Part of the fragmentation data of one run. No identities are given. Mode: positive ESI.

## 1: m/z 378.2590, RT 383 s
140.0364;100
142.1591;3
122.0272;3
273.1104;3
295.2372;3
267.0806;3
281.0948;2
359.2505;2
355.2078;2
363.2996;2
209.1295;2
376.2815;2
142.0293;2
239.0829;2

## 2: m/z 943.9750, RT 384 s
943.9873;100
443.8112;10
423.2049;8
940.6669;8
536.8326;8
644.0385;7
373.1163;7
927.0325;7
916.6282;7
502.2755;7
171.1023;6
726.6278;6
527.8463;6
553.7814;6
184.1063;6
192.1093;6
452.9207;6
583.3113;6
788.8177;5
511.2381;5
532.2776;5
596.2651;5
833.4619;5
663.3886;5
399.1580;5
533.0912;5
788.5089;5
812.0045;5
718.7534;5
533.3552;5
941.6273;5
940.6122;5
911.5526;5
413.2193;5
941.4867;5
199.1420;4

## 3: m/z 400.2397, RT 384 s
162.0217;100
400.2441;95
316.1813;51
357.2245;45
286.1631;39
241.0783;36
237.0812;35
279.1736;33
221.1729;31
309.2891;28
115.0770;24
163.0251;23
298.1920;23
317.1797;23
303.1881;22
297.1656;21
362.9004;21
353.2086;20
163.1115;19
280.1584;18
192.9807;17
296.2848;14
364.3316;12
363.3248;11
381.3201;11
369.1147;6
364.8550;5

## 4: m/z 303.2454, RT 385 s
285.2403;100
211.2032;66
95.0846;16
212.2099;12
286.2466;11
97.0985;10
109.0993;10
111.1163;9
229.2215;7
193.1936;6
230.2257;5
123.1150;5
85.0916;4
203.0238;4
137.1317;4
248.2315;4
211.2450;3
287.2562;3
127.1474;3
112.1188;3
245.1930;3
159.0798;3
213.2045;3
75.0411;3
294.0529;2
285.2813;2

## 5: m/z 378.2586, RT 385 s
140.0361;100
321.1958;6
370.8787;6
148.9895;5
376.2764;5
243.2831;5
352.0134;5
101.0592;5
357.6966;4
231.2202;4
349.7188;4
234.1850;4
359.2109;3
250.8838;3
369.2288;3
352.9933;3
213.1490;3
303.2563;3
353.1753;3
296.8564;3
303.2027;2

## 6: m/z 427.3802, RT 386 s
324.3253;100
325.3287;22
326.3309;3

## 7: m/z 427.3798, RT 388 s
324.3252;100
325.3283;22

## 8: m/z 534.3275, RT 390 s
227.1990;100
531.3812;36
228.2078;23
89.0564;23
532.3282;22
221.1353;22
177.1124;22
531.4173;20
531.8354;16
103.0717;16
439.2532;14
531.3297;14
515.1614;13
133.0793;12
272.1927;12
436.2434;12
382.1579;12
232.1312;11
357.3433;11
255.2299;11
532.3939;10
385.1763;10
292.1248;10
438.8558;10
235.1720;9
285.2702;9
525.2841;9
267.1085;9
257.2393;9
532.4971;9
459.3153;9
325.2493;9
481.2629;9
155.1001;8
189.0481;8
467.3351;8

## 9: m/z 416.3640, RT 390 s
283.2632;100
303.1806;18
284.2614;11
402.9955;10
370.1880;9
277.1017;8
354.1708;8
209.1169;8
379.2311;7
360.8665;7
281.1429;7
405.1822;7
267.1661;6
398.3065;6
371.0939;6
371.1667;6
228.1562;6
258.9281;6
398.9991;6
344.7567;6
345.1995;6
134.1077;6
321.1802;5
386.8062;5
185.1295;5
378.9249;4
412.1865;4
327.1752;4
277.0017;4

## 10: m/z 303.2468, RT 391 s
285.2429;100
211.2052;97
212.2075;11
286.2414;10
123.1133;7
247.2285;7
301.1726;7
283.1665;7
95.0895;6
193.1926;5
229.2132;5
99.1347;4
198.1212;4
284.1621;3
166.0636;3
221.2269;3
193.9422;3
96.0783;3
285.1819;3
297.0451;3
287.2429;3
85.1002;3
213.2086;3
162.9554;3
125.1332;3
109.0996;3
301.2118;3
97.0991;3
167.1382;2
213.9054;2

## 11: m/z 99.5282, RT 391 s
88.0240;100

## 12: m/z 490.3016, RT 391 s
283.1588;100
301.1668;91
227.1987;73
302.1738;44
487.3617;40
488.3613;35
177.1086;26
221.1336;19
254.1527;19
266.1463;18
264.2764;17
133.0878;15
460.2792;14
487.2999;14
380.2223;14
228.2067;13
418.6558;12
303.1834;12
267.0901;12
469.3291;12
342.7402;12
83.0834;12
349.1950;12
397.1478;12
428.8424;11
127.0727;11
488.1340;11
381.1713;11
265.1432;10
305.0955;10
378.2276;10
292.1722;10
97.0991;10
289.1676;9
103.0719;9
451.2062;9

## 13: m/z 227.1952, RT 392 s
209.1902;100
191.1785;54
227.1987;27
121.0982;16
125.0976;10
149.1304;10
111.0831;10
109.0986;10
139.1110;10
107.0878;9
135.1163;9
97.0754;8
157.1169;7
99.1129;7
211.1925;7
204.9402;7
126.1175;6
95.0842;6
85.0981;6
136.1190;6
192.1981;6
210.1905;6
115.1115;6
143.1091;5
171.1444;5
138.9999;5
129.0890;5
192.1813;5
123.1107;5
185.1605;5
95.0576;5
110.1010;5
143.1428;5
173.1301;4
138.1335;4
210.1601;4

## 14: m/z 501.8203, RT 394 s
227.1988;100
228.2027;14
183.1720;6
103.0733;4
229.2020;4
232.1306;3
235.1537;2
302.1997;2
116.9818;2
495.2771;2
301.7056;2

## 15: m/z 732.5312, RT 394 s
133.0853;100
715.5174;80
177.1120;57
730.4402;55
677.6085;36
653.2114;35
363.7629;35
445.7468;34
698.3862;34
307.2603;34
651.8208;34
615.6822;33
275.2055;32
457.1859;32
555.0833;32
283.2647;31
127.0716;31
648.0023;31
716.5659;31
726.2257;31
695.4797;30
327.2086;30
161.1136;29
716.5353;28
117.1010;27
283.1729;26
579.3369;26
639.4163;26
351.8661;25
627.4584;25
529.1276;25
717.5260;24
409.1640;24
415.2193;24
302.1821;24
597.9725;23

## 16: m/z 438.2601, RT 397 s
227.1994;100
421.3483;30
228.2018;27
435.7586;12
183.1733;8
436.2753;7
399.2373;6
392.9305;5
103.0745;5
106.0406;5
435.9115;5
435.2549;5
410.2931;5
336.2000;4
413.1756;4
133.0911;4
169.0878;4
184.1794;4
229.1968;4
333.1901;4
187.0398;4
177.1098;4
237.2230;4
433.1845;4
271.2238;4
401.1584;4
405.2099;4
413.2570;4

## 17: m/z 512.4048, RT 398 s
495.3895;100
496.3976;27
133.0854;18
327.1969;18
177.1096;16
301.2724;8
509.4059;7
89.0651;6
507.4913;6
90.0651;6
183.2257;5
169.2022;5
319.2744;5
508.0098;5
113.1287;5
323.9564;5
360.8582;5
302.8745;4
467.2620;4
326.1333;4
240.1437;4
255.2515;4
306.1521;4
407.3326;4
421.0570;4
221.1358;4
85.0913;4
81.0655;4
259.1575;4
239.1490;4
344.1783;3
451.3573;3
328.1834;3
108.0724;3
497.3994;3
450.7775;3

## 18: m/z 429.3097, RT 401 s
311.2950;100
312.3008;16
313.3067;6
329.2140;5
147.0629;5
282.1058;4
427.3250;4
310.2786;3
121.1015;3
294.1743;3
394.2178;3
367.3016;3
325.3267;3
297.2428;3
309.2888;3
265.1636;3
384.2180;3
396.1678;3
427.2350;3
355.0205;3
312.1878;2
324.3269;2
377.0694;2
385.1904;2

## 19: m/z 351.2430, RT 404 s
222.1411;100
331.3040;69
309.3242;61
255.0848;60
231.0283;59
309.1482;56
166.0627;54
195.0192;54
333.2862;53
250.9769;46
297.0668;45
333.1700;45
349.1956;41
310.3207;20

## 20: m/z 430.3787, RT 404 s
311.2939;100
312.2968;37
428.3788;10
196.0938;7
177.1109;6
358.7017;6
311.3426;6
215.1063;6
215.1407;6
362.2039;6
303.2547;5
266.0158;5
383.1477;5
387.1957;5
411.6529;5
331.1923;4
205.9893;4
209.0871;4
337.2031;4
413.3170;4
311.1906;4
391.1980;4
372.1248;4
309.2738;3
428.1024;3
313.3005;3
335.1849;3
427.0518;3
280.0648;2
397.1654;2
379.1585;2

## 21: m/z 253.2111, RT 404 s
235.2056;100
217.1950;73
161.1325;58
147.1142;44
232.9359;31
83.0831;30
96.0869;27
179.1454;26
187.9940;25
129.0827;24
137.1349;22
153.1523;22
165.0834;22
180.1413;22
135.1165;20
125.1278;20
248.0047;20
93.0667;20
193.1922;19
136.1152;18
139.1070;15
235.9726;15
97.1021;7
140.0686;5
140.1409;5
218.1889;5

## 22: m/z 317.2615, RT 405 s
299.2569;100
225.2188;46
95.0848;26
109.0997;23
300.2632;20
226.2241;18
81.0689;16
97.0998;15
151.1465;14
207.2094;12
111.1116;11
131.1106;10
205.1743;9
225.2704;9
220.1015;9
281.9195;8
149.0549;7
83.0834;7
133.0823;7
86.1016;6
261.2435;6
283.2730;6
137.1311;5
245.0600;5
138.1386;4
141.1273;4
296.2051;3
243.2301;3

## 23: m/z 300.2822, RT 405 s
282.2751;100
283.2585;92
298.3424;82
95.0869;62
93.0666;32
170.1584;32
276.0771;31
281.2471;28
254.2165;27
263.2365;24
282.2451;22
151.1478;22
215.9128;22
276.0467;21
211.0523;20
245.2180;20
170.1222;20
239.2335;19
245.2523;18
281.8862;16
294.1843;16
216.8922;15
189.0820;12

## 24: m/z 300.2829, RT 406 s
283.2604;100
284.2628;43
282.2872;40
260.0848;21
281.2461;21
239.2411;17
133.0767;17
107.0834;16
95.0879;16
233.0657;15
240.2429;15
282.2057;15
121.0970;14
201.0994;13
237.2168;13
257.0764;13
109.1019;13
256.2213;12
255.0551;10
298.1688;10
298.3415;7

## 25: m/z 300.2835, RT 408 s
300.2839;100
298.3466;61
248.9479;43
107.0848;34
265.2495;31
282.2800;30
219.1360;27
239.2455;21
242.9644;12

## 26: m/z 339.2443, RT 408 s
339.2439;100
151.1499;35
133.0939;29
337.1933;27
125.0184;27
317.2009;26
309.8774;23
318.9249;22
315.1836;21
153.9902;21
319.2079;18
286.9477;17
213.9137;15
337.0990;14
337.3051;14
309.1700;13
295.1238;12
271.0501;5
324.7483;5

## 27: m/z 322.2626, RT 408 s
167.0693;100
277.2108;88
207.1283;74
287.1840;66
248.9357;61
283.0479;48
320.2563;48

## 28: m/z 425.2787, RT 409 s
100.9705;100
278.9031;95
140.0899;92
324.3371;92
309.1893;88
324.3016;86
423.1807;80
361.2664;76
257.1741;75
407.3107;69
423.2581;69
363.2706;64
109.0979;58
410.9181;53
423.2247;53
231.0920;52
177.1233;49
421.8904;23
421.1271;22
326.2662;20

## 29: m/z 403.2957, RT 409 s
385.2975;100
325.2725;73
386.3011;58
147.0676;54
129.0522;48
403.3008;25
239.2317;20
270.2547;19
95.0835;17
283.2565;17
387.2987;17
146.0035;13
339.8951;13
109.0999;13
401.2702;13
311.1105;12
212.2228;11
224.1107;11
369.1530;10
137.1339;10
315.8523;10
111.0910;10
135.0665;9
385.1766;9
367.2696;8
387.2133;8
366.1769;7
385.0748;7
286.8934;7
401.2142;6
386.6914;6
386.9685;5
360.1957;5
332.9821;4
284.2757;4
393.1588;4

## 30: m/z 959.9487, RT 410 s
133.0897;100
956.6263;80
957.5253;79
926.9182;70
380.0563;60
693.7053;56
595.3533;55
239.1255;52
644.0240;51
631.4510;49
821.5165;44
915.5384;42
511.2592;41
952.0695;40
311.1939;40
313.1157;39
910.1893;39
655.3321;38
636.7786;38
734.6410;37
744.7540;37
353.2179;36
910.5033;36
309.3046;35
221.1123;31
379.2060;31
750.2672;31
467.0103;31
507.2726;31
253.1969;30
957.5974;30
327.2668;29
652.3224;29
814.3750;29
311.2878;28
450.2326;28

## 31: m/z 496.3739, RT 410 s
227.1996;100
228.2035;11
103.0747;3
479.3598;3

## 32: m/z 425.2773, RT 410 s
353.2336;100
256.9383;82
190.0985;73
318.1972;69
322.3038;67
416.2442;66
422.2722;66
324.3120;58
320.1232;58
405.2944;55
313.2036;55
142.9345;54
423.3050;54
351.1819;52
393.1836;52
406.9028;48
213.1851;44
255.2363;42
211.0654;37
395.2052;30
392.8038;30
175.1262;28
422.7461;28
408.3307;26
417.2569;19

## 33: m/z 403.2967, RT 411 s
385.2953;100
147.0615;28
325.2711;25
239.2376;25
386.3018;23
87.0414;19
401.2159;14
122.0800;12
129.0548;10
111.0400;10
317.2022;9
313.2793;9
135.0727;9
258.2443;8
257.2482;8
93.0701;8
97.0978;7
311.2635;7
195.0701;7
381.2168;7
109.0999;7
271.2700;6
95.0831;6
392.1792;6
177.0049;6
394.7138;6
387.3062;5
335.2166;5
137.1295;5
341.2352;4
325.8217;2

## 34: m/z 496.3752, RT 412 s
227.1985;100
228.2120;13
283.1875;9
133.0848;9
336.2158;8
494.8482;8
309.1664;7
181.0746;7
494.4081;6
218.0446;6
422.0146;6
259.1606;6
177.0056;6
427.2148;6
229.2032;6
461.3524;5
486.2903;5
418.2016;5
87.0437;5
401.0397;5
299.1894;4
315.1848;4
331.2101;4
493.3427;4
226.2379;4
147.0990;4
223.2025;3
485.2336;3
431.2615;2

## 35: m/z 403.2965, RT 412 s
325.2715;100
385.2877;20
326.2710;7
325.3125;7
387.0101;7
83.0666;6
200.0978;6
387.2957;6
299.1893;5
165.1226;5
240.2415;5
395.2245;5
103.0362;5
337.2007;5
303.3000;5
401.2208;4
303.0689;4
129.0658;4
226.2186;4
185.0768;4
317.1363;4
86.1084;4
184.0723;4
313.1838;4
205.1880;4
386.2986;3
383.2722;3
283.2589;3
130.9996;3
325.9253;3
270.1812;3
204.1352;2

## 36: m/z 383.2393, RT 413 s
107.0684;100
303.2875;24
187.0246;15
289.2527;9
127.1412;7
109.0732;6
381.2509;6
383.2417;5
365.1867;5
381.3491;5
189.0177;5
346.9894;4
231.1660;4
108.0699;4
198.2302;4
175.1455;4
135.1158;3
248.0486;3
381.3904;3
304.2857;3
251.1681;3
245.1711;2

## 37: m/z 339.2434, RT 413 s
330.2299;100
147.1171;86
268.2500;62
251.2125;60
267.1608;60
321.1933;46
217.0326;43
337.2686;42
337.1154;40
229.8678;14

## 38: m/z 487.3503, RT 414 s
427.2104;100
346.2274;43
388.9551;41
107.0808;28
313.1983;28
429.2050;28
283.1691;28
450.3227;27
255.2301;26
485.3665;26
249.1781;25
179.1164;24
449.1483;24
213.1112;22
359.2459;19
397.1194;18
461.1969;18
427.3105;16
210.9509;15
355.2032;10
485.7520;10
319.1920;7
320.7756;7

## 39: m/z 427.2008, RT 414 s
425.2870;100
222.9385;18
142.9344;17
117.0516;15
324.3334;15
111.0749;14
406.9499;14
347.2730;14
359.2477;13
382.8480;12
368.2642;11
297.1767;11
260.1186;11
393.2432;11
425.2326;10
425.3396;10
409.2794;8
387.1944;7
246.0690;7
424.9947;6
320.0140;4

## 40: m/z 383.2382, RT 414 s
107.0690;100
89.0576;25
289.2610;23
304.3011;16
187.1296;16
187.0258;14
303.1736;14
303.3024;14
141.1249;13
143.0080;13
209.1926;11
109.0990;10
363.2155;10
381.3856;10
358.0042;9
247.2336;9
261.2459;9
206.1949;9
289.1902;9
195.0299;8
151.0593;8
361.1912;8
364.9205;8
343.0536;7
363.3022;7
373.1711;7
138.1346;7
108.9364;4
294.1263;3
161.1296;3

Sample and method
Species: Homo sapiens
MS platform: maXis
Extract: ethanol-water 1:1
Method: C18 reverse phase, ESI positive, maXis
Clinical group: healthy
Material: facial skin swab
Data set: Shiseido skin samples
Accession: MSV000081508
